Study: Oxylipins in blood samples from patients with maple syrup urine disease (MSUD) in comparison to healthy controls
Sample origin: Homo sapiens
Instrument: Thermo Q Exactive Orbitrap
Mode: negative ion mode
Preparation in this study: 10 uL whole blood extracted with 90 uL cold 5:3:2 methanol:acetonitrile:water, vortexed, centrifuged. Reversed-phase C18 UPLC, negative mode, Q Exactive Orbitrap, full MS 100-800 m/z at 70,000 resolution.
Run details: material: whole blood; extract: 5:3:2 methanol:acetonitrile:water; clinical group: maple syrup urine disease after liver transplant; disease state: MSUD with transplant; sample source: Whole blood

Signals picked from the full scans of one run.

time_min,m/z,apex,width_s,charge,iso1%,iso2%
4.63,553.326,3.2e5,3,1,19,-
4.63,678.311,1.9e5,3,1,52,-
4.63,279.233,1.8e5,3,1,21,-
4.63,608.357,1.4e5,3,-,-,-
4.63,622.290,1.3e5,3,1,26,38
4.63,452.279,1.3e5,2,1,24,-
4.63,520.268,1.2e5,3,1,32,-
4.63,466.293,1.2e5,3,1,33,-
4.63,516.286,1.1e5,3,-,-,-
4.63,141.084,9.0e4,3,-,-,-
4.64,345.244,3.1e5,2,1,25,-
4.64,363.254,1.8e5,4,1,30,-
4.64,643.289,1.1e5,3,1,36,-
4.64,538.279,1.0e5,3,-,-,-
4.64,675.347,9.6e4,5,1,65,-
4.64,319.264,9.5e4,3,-,-,-
4.64,595.288,1.5e5,3,1,38,-
4.65,408.252,1.9e5,3,1,31,-
4.66,319.228,5.6e5,3,1,24,-
4.66,421.227,4.2e5,3,1,22,-
4.66,636.255,3.2e5,4,1,31,-
4.66,303.233,1.7e5,3,1,24,-
4.66,125.070,1.2e5,2,-,-,-
4.66,525.331,1.1e5,2,-,-,-
4.66,600.204,1.1e5,3,1,48,-
4.66,584.240,9.5e4,3,-,-,-
4.66,465.286,6.8e4,2,-,-,-
4.66,630.236,1.7e5,3,1,32,-
4.66,598.251,1.5e5,3,1,28,-
4.66,614.258,1.4e5,3,1,44,-
4.66,558.237,1.4e5,3,1,25,28
4.66,752.394,1.3e5,3,1,31,-
4.67,656.022,2.0e5,3,1,17,-
4.67,420.252,1.2e5,3,-,-,-
4.68,317.212,5.1e5,3,1,22,-
4.68,614.347,3.8e5,3,1,36,10
4.68,489.359,3.7e5,3,1,35,-
4.68,321.244,3.7e5,6,1,20,-
4.68,397.227,2.5e5,4,1,20,-
4.68,540.294,1.4e5,3,-,-,-
4.68,410.268,1.4e5,3,1,22,-
4.68,311.259,2.3e5,3,1,19,-
4.68,339.254,2.2e5,4,1,18,-
4.68,441.253,1.4e5,3,1,28,-
4.68,706.394,7.9e4,13,1,47,-
4.69,566.250,1.5e5,3,-,-,-
4.69,692.996,1.3e5,32,-,-,-
4.69,485.279,8.2e4,4,-,-,-
4.69,691.002,7.4e4,28,-,-,-
4.70,540.352,2.1e5,3,1,30,-
4.70,435.312,1.6e5,3,1,24,-
4.70,144.102,1.1e5,3,-,-,-
4.70,329.270,7.2e4,3,-,-,-
4.70,428.375,7.1e4,3,-,-,-
4.70,590.347,5.5e5,3,1,29,6
4.70,612.254,1.2e5,3,-,-,-
4.70,687.277,1.1e5,3,-,-,-
4.70,510.319,9.1e4,4,-,-,-
4.70,712.405,8.9e4,5,1,36,-
4.70,580.407,8.6e4,3,1,33,-
4.70,351.254,8.4e4,13,-,-,-
4.70,279.233,8.3e4,3,-,-,-
4.71,283.228,2.0e5,7,1,20,-
4.71,506.249,9.8e4,4,1,49,-
4.72,479.302,9.8e4,3,-,-,-
4.72,695.371,9.3e4,3,1,70,-
4.72,309.244,7.1e4,3,-,-,-
4.72,269.212,4.7e5,4,1,16,-
4.72,761.522,3.1e5,2,1,36,-
4.72,516.232,1.6e5,3,-,-,-
4.72,510.215,9.5e4,3,-,-,-
4.72,494.238,9.2e4,3,-,-,-
4.72,509.331,8.9e4,4,-,-,-
4.72,722.406,8.5e4,4,-,-,-
4.72,494.289,7.8e4,4,-,-,-
4.73,552.331,4.7e5,3,1,31,-
4.73,341.212,1.7e5,3,1,26,-
4.73,528.273,1.5e5,3,1,26,-
4.73,454.294,2.0e5,3,1,23,-
4.74,392.258,6.1e5,3,1,21,-
4.74,520.268,5.0e5,3,1,29,-
4.74,271.228,2.3e5,3,1,16,-
4.74,710.346,1.8e5,3,1,37,-
4.74,794.441,1.6e5,3,1,47,-
4.74,696.409,1.1e5,3,-,-,-
4.74,668.379,1.0e5,4,1,32,-
4.74,706.431,8.7e4,2,-,-,-
4.74,535.401,6.9e4,12,-,-,-
4.75,594.282,3.7e5,2,-,-,-
4.75,235.170,2.3e5,3,-,-,-
4.75,505.354,1.1e5,7,1,31,-
4.75,694.394,2.0e5,4,1,39,-
4.75,636.352,1.6e5,3,1,33,-
4.75,538.315,1.2e5,3,1,30,-
4.75,284.223,9.5e4,3,-,-,-
4.75,732.370,7.9e4,7,-,-,-
4.75,259.192,7.4e4,3,-,-,-
4.75,552.273,6.9e4,3,1,51,-
4.76,664.384,4.6e5,3,1,34,-
4.76,650.368,1.8e5,4,1,36,-
4.76,680.379,9.6e4,7,1,34,-
4.76,788.509,2.7e5,14,1,41,20
4.76,738.379,1.2e5,3,1,41,-
4.76,447.312,9.0e4,3,-,-,-
4.77,592.296,3.2e5,3,1,26,-
4.77,676.306,3.0e5,3,1,31,-
4.77,461.328,1.7e5,10,-,-,-
4.77,584.357,1.3e5,3,1,33,-
4.77,345.211,1.1e5,6,-,-,-
4.77,678.364,8.1e4,5,-,-,-
4.78,502.295,3.1e5,3,-,-,-
4.78,737.418,1.8e5,3,1,49,-
4.78,612.261,1.6e5,3,1,39,-
4.78,339.291,1.5e5,3,1,27,-
4.78,670.290,1.4e5,3,-,-,-
4.78,598.290,1.1e5,3,1,33,37
4.78,654.310,1.8e5,3,1,39,24
4.78,447.064,1.1e5,3,1,47,-
4.78,135.084,8.3e4,3,-,-,-
4.79,570.284,2.4e5,3,-,-,-
4.79,415.322,1.8e5,3,1,34,-
4.79,554.289,1.5e5,3,1,32,-
4.79,523.364,1.1e5,3,1,40,-
4.79,256.236,7.6e4,3,-,-,-
4.79,491.375,6.8e4,3,-,-,-
4.79,323.259,2.2e5,4,1,21,-
4.79,720.446,2.1e5,3,1,40,-
4.79,241.181,1.2e5,4,-,-,-
4.80,464.278,3.1e5,3,1,22,-
4.80,751.434,2.7e5,4,1,47,15
4.80,223.028,1.5e5,3,-,-,-
4.80,658.334,1.5e5,3,1,34,-
4.80,580.319,1.1e5,3,1,33,-
4.80,680.414,8.6e4,3,-,-,-
4.80,407.221,7.7e4,3,-,-,-
4.81,239.060,2.6e5,3,-,-,-
4.81,321.244,1.7e5,3,1,25,-
4.81,165.040,1.0e5,4,-,-,-
4.81,531.274,8.8e4,3,-,-,-
4.81,325.217,1.2e5,3,-,-,-
4.81,243.196,1.0e5,3,-,-,-
4.81,317.212,6.8e4,3,-,-,-
4.82,614.347,1.9e5,3,1,32,-
4.82,479.338,1.9e5,5,1,26,-
4.82,537.416,1.8e5,3,1,33,-
4.82,710.425,7.4e4,6,-,-,-
4.83,622.337,3.1e5,3,1,35,-
4.83,678.399,1.9e5,4,1,37,-
4.83,422.268,1.7e5,3,1,23,-
4.83,676.345,1.2e5,3,1,32,-
4.83,323.190,1.2e5,4,-,-,-
4.83,518.250,9.9e4,3,-,-,-
4.84,594.342,6.1e5,3,1,33,5
4.84,580.341,2.0e5,3,1,37,-
4.84,434.268,1.6e5,8,1,25,-
4.84,708.446,1.4e5,3,1,41,-
4.84,542.290,1.4e5,3,1,33,-
4.84,392.258,1.3e5,3,-,-,-
4.84,690.399,9.7e4,5,-,-,-
4.84,550.352,8.4e4,3,-,-,-
4.84,626.368,8.0e4,4,-,-,-
4.85,694.430,1.6e5,3,1,37,-
4.85,592.326,1.6e5,3,1,37,-
4.85,436.284,1.2e5,4,1,27,-
4.85,706.430,9.7e4,5,1,49,-
4.85,623.165,9.6e4,3,1,42,53
4.85,481.235,7.4e4,3,-,-,-
4.85,736.441,7.0e4,8,1,41,-
4.85,624.352,3.0e5,4,1,35,-
4.85,249.149,2.1e5,3,1,19,-
4.86,507.273,2.5e5,3,1,23,-
4.86,588.254,8.8e4,2,-,-,-
4.86,398.328,8.4e4,2,-,-,-
4.86,393.172,8.1e4,3,-,-,-
4.86,481.353,3.7e5,3,1,29,-
4.86,463.343,3.5e5,4,1,41,-
4.86,447.064,2.9e5,3,1,32,23
4.86,634.334,1.5e5,2,1,27,-
4.86,257.212,1.5e5,3,-,-,-
4.86,512.336,1.5e5,3,1,24,-
4.86,556.318,1.2e5,2,-,-,-
4.86,724.441,1.1e5,3,1,30,-
4.86,588.332,1.1e5,5,-,-,-
4.86,578.310,9.1e4,3,-,-,-
4.86,741.348,7.6e4,3,-,-,-
4.86,225.007,7.3e4,3,-,-,-
4.87,504.274,1.2e5,3,1,31,-
4.87,720.387,8.1e4,3,1,51,-
4.87,506.324,7.7e4,3,1,41,-
4.88,609.322,4.7e5,5,1,19,-
4.88,692.415,3.3e5,3,1,33,-
4.88,655.311,8.0e4,5,-,-,-
4.88,650.369,1.7e5,6,-,-,-
4.88,670.290,1.2e5,5,-,-,-
4.88,557.320,1.2e5,4,-,-,-
4.88,108.995,1.1e5,3,-,-,-
4.89,517.391,9.8e4,4,1,36,-
4.89,636.387,1.3e5,7,1,36,-
4.90,496.268,3.4e5,3,1,24,-
4.90,552.295,2.8e5,3,1,28,-
4.90,135.084,2.3e5,4,-,-,-
4.90,635.379,1.3e5,4,-,-,-
4.90,541.290,1.2e5,4,-,-,-
4.90,394.273,9.9e4,4,-,-,-
4.90,369.301,9.4e4,3,-,-,-
4.90,198.941,8.6e4,101,-,-,-
4.90,224.069,8.5e4,4,-,-,-
4.90,588.308,7.8e4,3,-,-,-
4.90,617.063,6.9e4,3,-,-,-
4.91,460.284,3.2e5,3,1,22,-
4.91,239.165,2.6e5,2,1,17,-
4.92,571.289,6.1e5,3,1,26,7
4.92,271.228,1.7e5,3,1,20,-
4.92,584.356,1.6e5,5,-,-,-
4.92,648.350,1.3e5,3,1,30,-
4.92,201.940,8.9e4,127,-,-,-
4.92,598.290,8.5e4,3,-,-,-
4.92,363.254,8.1e4,3,-,-,-
4.92,572.337,4.5e5,6,1,34,-
4.92,592.296,3.1e5,5,1,26,-
4.92,654.309,2.0e5,5,-,-,-
4.92,590.347,1.8e5,3,-,-,-
4.92,612.260,1.7e5,5,-,-,-
4.92,580.326,1.4e5,3,1,25,-
4.92,656.378,1.4e5,7,1,42,-
4.92,319.264,1.3e5,3,1,24,-
4.92,389.270,1.2e5,8,-,-,-
4.92,554.288,8.9e4,2,-,-,-
4.92,624.292,7.1e4,2,-,-,-
4.93,476.278,3.1e5,3,1,28,-
4.93,422.268,2.7e5,3,1,22,-
4.93,676.306,2.1e5,6,1,41,-
4.93,698.425,1.6e5,5,-,-,-
4.93,536.300,1.5e5,4,1,28,-
4.93,704.414,1.1e5,3,1,38,-
4.93,516.312,9.6e4,3,1,35,-
4.93,718.430,8.3e4,10,-,-,-
4.93,621.305,2.8e5,3,1,35,-
4.93,668.415,9.9e4,3,1,40,-
4.93,267.197,9.0e4,5,-,-,-
4.94,174.955,4.6e5,24,-,-,-
4.94,299.259,4.0e5,3,1,21,-
4.94,269.212,3.7e5,3,1,17,-
4.94,319.228,1.2e5,3,-,-,-
4.94,341.270,7.8e4,6,-,-,-
4.94,662.403,6.9e4,4,-,-,-
4.95,722.383,1.0e5,3,1,41,-
4.95,249.186,7.3e4,3,-,-,-
4.95,718.393,6.9e4,3,-,-,-
4.95,652.383,1.7e5,5,-,-,-
4.95,434.268,1.5e5,4,1,25,-
4.95,424.284,1.2e5,2,-,-,-
4.95,570.284,1.2e5,3,-,-,-
4.96,225.186,2.7e5,3,1,19,-
4.96,546.283,2.7e5,5,1,32,-
4.96,685.321,2.2e5,3,1,28,-
4.96,720.446,2.0e5,3,1,37,-
4.96,706.431,1.6e5,3,1,40,-
4.96,664.384,1.4e5,7,-,-,-
4.96,690.399,1.1e5,9,1,43,-
4.96,493.305,8.0e4,2,-,-,-
4.96,323.259,2.3e5,3,1,20,-
4.96,215.165,9.3e4,3,-,-,-
4.96,676.383,7.2e4,8,-,-,-
4.97,588.254,1.6e5,4,1,31,-
4.97,425.328,1.6e5,3,1,28,-
4.97,353.270,9.6e4,6,-,-,-
4.97,592.326,4.9e5,3,1,34,-
4.97,433.236,4.9e5,3,1,20,-
4.97,616.362,2.7e5,3,1,36,-
4.97,113.070,2.2e5,3,-,-,-
4.97,281.248,2.2e5,3,1,25,-
4.97,552.204,1.9e5,3,1,29,-
4.97,568.326,1.4e5,6,1,25,-
4.97,582.237,1.3e5,3,1,24,-
4.97,578.311,1.1e5,4,-,-,-
4.97,527.395,8.1e4,3,-,-,-
4.97,510.236,7.7e4,4,-,-,-
4.97,196.037,7.4e4,3,-,-,-
4.97,562.315,6.9e4,9,-,-,-
4.98,556.318,5.9e5,4,1,28,33
4.98,606.342,1.6e5,4,1,30,-
4.98,409.296,9.8e4,4,1,39,-
4.98,702.322,7.1e4,4,-,-,-
4.99,506.325,5.8e5,4,1,30,-
4.99,618.309,1.1e5,3,-,-,-
4.99,202.939,9.8e4,117,-,-,-
4.99,552.320,7.0e4,5,-,-,-
5.00,517.390,3.9e5,3,1,36,-
5.00,299.202,1.0e5,3,-,-,-
5.00,611.377,7.2e4,5,-,-,-
5.00,539.358,7.1e4,3,-,-,-
5.00,634.334,5.0e5,4,1,33,-
5.00,682.430,3.0e5,3,1,41,-
5.00,489.359,1.4e5,5,-,-,-
5.00,662.368,1.2e5,6,1,33,-
5.00,407.281,1.0e5,3,-,-,-
5.00,660.389,8.3e4,6,1,54,-
5.01,394.273,8.0e4,3,-,-,-
5.02,666.399,5.9e5,4,1,40,-
5.02,610.373,1.7e5,6,-,-,-
5.02,483.252,9.9e4,3,-,-,-
5.02,680.378,9.8e4,4,1,37,-
5.02,526.233,7.3e4,7,2,71,-
5.02,480.311,2.8e5,3,-,-,-
5.02,676.420,2.1e5,3,1,37,-
5.02,564.331,2.0e5,5,1,28,-
5.02,732.408,1.9e5,3,1,36,-
5.02,636.316,1.3e5,3,1,36,-
5.02,518.250,7.4e4,2,-,-,-
5.03,608.357,3.1e5,3,1,40,-
5.03,483.369,3.1e5,7,1,34,-
5.03,377.273,2.8e5,40,-,-,-
5.03,506.234,2.7e5,4,2,55,-
5.03,485.212,2.6e5,4,2,49,-
5.03,529.730,1.4e5,3,2,44,-
5.03,383.292,8.9e4,3,-,-,-
5.03,500.217,8.7e4,5,2,49,-
5.03,610.291,7.0e4,9,2,58,-
5.03,479.336,2.5e5,4,1,31,-
5.03,411.312,1.7e5,3,1,25,-
5.03,620.357,1.2e5,10,-,-,-
5.03,639.277,1.1e5,3,-,-,-
5.03,545.277,9.7e4,5,2,52,-
5.03,499.209,7.9e4,4,-,-,-
5.04,299.259,1.9e5,3,1,20,-
5.04,480.274,1.4e5,3,1,28,-
5.05,560.337,7.0e4,4,-,-,-
5.05,596.297,3.2e5,3,-,-,-
5.05,491.212,7.6e4,4,2,66,-
5.06,576.331,5.4e5,4,1,31,-
5.06,669.326,4.1e5,3,1,32,-
5.06,477.214,2.3e5,6,2,50,-
5.06,584.357,1.2e5,3,1,33,-
5.06,692.415,1.1e5,6,1,33,-
5.06,729.384,7.6e4,4,1,50,-
5.06,505.227,1.6e5,4,2,57,-
5.06,578.219,1.1e5,2,1,30,-
5.06,594.305,1.1e5,5,1,31,-
5.06,576.269,8.7e4,3,-,-,-
5.06,608.253,8.4e4,2,-,-,-
5.06,514.724,8.3e4,5,2,62,-
5.06,632.357,7.7e4,11,-,-,-
5.07,281.248,3.2e5,3,1,21,-
5.07,614.269,1.7e5,3,1,31,-
5.07,634.373,1.4e5,17,-,-,-
5.07,494.289,1.4e5,2,1,29,-
5.07,119.574,9.9e4,2,-,-,-
5.07,485.386,9.1e4,3,-,-,-
5.07,491.230,9.1e4,4,2,51,-
5.07,592.274,8.6e4,3,-,-,-
5.07,536.254,7.2e4,3,-,-,-
5.08,441.359,2.1e5,3,1,29,-
5.08,536.300,1.6e5,3,1,25,-
5.08,594.378,1.9e5,3,1,32,-
5.08,457.354,1.5e5,3,1,34,-
5.08,373.275,1.0e5,4,1,25,-
5.08,698.426,8.4e4,4,1,42,-
5.08,748.402,7.0e4,5,-,-,-
5.09,509.385,2.2e5,4,1,35,-
5.10,564.346,3.3e5,3,1,34,-
5.10,257.212,2.2e5,3,1,18,-
5.10,319.264,8.2e4,3,-,-,-
5.11,592.362,4.2e5,3,1,34,-
5.11,671.268,3.6e5,3,1,35,33
5.11,648.389,2.6e5,3,1,37,-
5.11,464.314,1.4e5,3,1,34,-
5.11,636.317,1.2e5,3,-,-,-
5.11,362.237,9.8e4,3,-,-,-
5.11,514.307,8.9e4,3,-,-,-
5.11,740.473,8.7e4,4,1,44,-
5.11,470.206,8.1e4,8,2,47,-
5.11,255.197,5.3e5,4,1,16,-
5.11,293.212,3.7e5,3,1,19,-
5.11,465.359,2.8e5,4,1,34,-
5.11,431.317,2.2e5,3,1,32,-
5.11,512.235,1.8e5,4,2,52,-
5.11,789.339,1.8e5,3,1,41,-
5.11,544.266,1.6e5,3,1,24,-
5.11,519.406,1.2e5,4,1,35,-
5.11,215.165,1.0e5,3,-,-,-
5.11,678.435,8.8e4,3,1,33,-
5.11,538.287,8.8e4,4,2,49,-
5.11,573.303,8.6e4,3,-,-,-
5.11,413.328,7.7e4,5,-,-,-
5.12,337.206,3.1e5,3,1,17,-
5.13,213.186,1.8e5,3,-,-,-
5.13,477.323,2.8e5,3,-,-,-
5.13,602.347,1.3e5,4,1,30,-
5.13,690.436,1.3e5,7,1,39,-
5.13,496.305,8.4e4,3,-,-,-
5.14,466.330,4.2e5,3,1,25,-
5.14,594.340,3.9e5,3,1,28,-
5.14,516.323,2.2e5,3,1,26,35
5.14,525.278,8.9e4,5,2,68,-
5.14,485.385,2.8e5,3,1,28,-
5.14,506.289,2.1e5,4,1,28,-
5.15,466.294,4.6e5,4,1,28,-
5.15,706.431,2.6e5,4,1,41,-
5.15,483.273,2.2e5,3,1,25,-
